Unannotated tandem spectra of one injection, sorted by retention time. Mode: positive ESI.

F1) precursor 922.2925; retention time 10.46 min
88.1142 / 2
577.5207 / 3
599.4934 / 3
601.5150 / 5
603.5312 / 4
605.5463 / 3
615.9171 / 1
627.5305 / 1
633.8773 / 2
922.2940 / 100

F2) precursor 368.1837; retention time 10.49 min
102.1268 / 12
175.1427 / 9
225.1173 / 32
287.2795 / 12
307.8966 / 100
323.9571 / 26

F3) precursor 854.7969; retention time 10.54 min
551.5031 / 9
552.4971 / 8
553.5078 / 14
554.5140 / 14
555.5119 / 7
577.5147 / 8
579.5262 / 17
580.5248 / 28
581.5261 / 13
854.7957 / 100

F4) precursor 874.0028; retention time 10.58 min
573.4923 / 26
574.5981 / 22
575.4977 / 62
576.5057 / 100
578.5190 / 21
600.5002 / 47
601.5106 / 22
602.5194 / 30
856.7512 / 41
856.8409 / 62

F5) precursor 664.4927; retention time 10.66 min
147.1114 / 6
369.3487 / 100
495.2617 / 5
496.2660 / 4
552.3344 / 13
629.5339 / 34
647.4550 / 5
647.5609 / 12

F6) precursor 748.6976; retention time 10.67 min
83.0871 / 2
100.1132 / 42
319.1927 / 2
370.3550 / 2
748.6935 / 100

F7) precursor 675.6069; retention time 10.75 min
184.0720 / 2
287.2721 / 2
369.3515 / 21
387.3248 / 3
399.3114 / 2
399.3280 / 2
509.4258 / 2
549.4557 / 2
640.6251 / 16
675.6024 / 100

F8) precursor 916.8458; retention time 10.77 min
264.2670 / 10
575.5008 / 25
603.5325 / 55
614.6212 / 10
615.5294 / 14
617.5476 / 100
619.5602 / 27
643.5652 / 21
898.8907 / 57
899.7996 / 11

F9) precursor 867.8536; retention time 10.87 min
579.5316 / 73
580.5347 / 100

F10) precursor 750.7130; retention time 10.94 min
83.0876 / 3
88.1133 / 20
100.1133 / 46
321.2092 / 3
322.2126 / 3
369.3525 / 7
370.3520 / 7
381.2328 / 2
382.2301 / 2
750.7098 / 100

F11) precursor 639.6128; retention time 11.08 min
81.0710 / 5
149.1283 / 3
179.1810 / 4
233.2173 / 4
243.2048 / 6
369.3475 / 43
369.3649 / 26
566.2611 / 8
622.3001 / 48
639.6059 / 100

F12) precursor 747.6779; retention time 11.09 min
184.0697 / 10
184.0795 / 16
185.0741 / 11
229.1924 / 7
319.2106 / 10
369.3466 / 89
369.3624 / 17
370.3554 / 100
646.6264 / 7
747.6733 / 71

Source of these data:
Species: Homo sapiens
Run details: clinical group: scleroderma, low risk of PAH; method: reversed-phase LC-MS, positive mode, QTOF; treatment: peak exercise; material: plasma
Title: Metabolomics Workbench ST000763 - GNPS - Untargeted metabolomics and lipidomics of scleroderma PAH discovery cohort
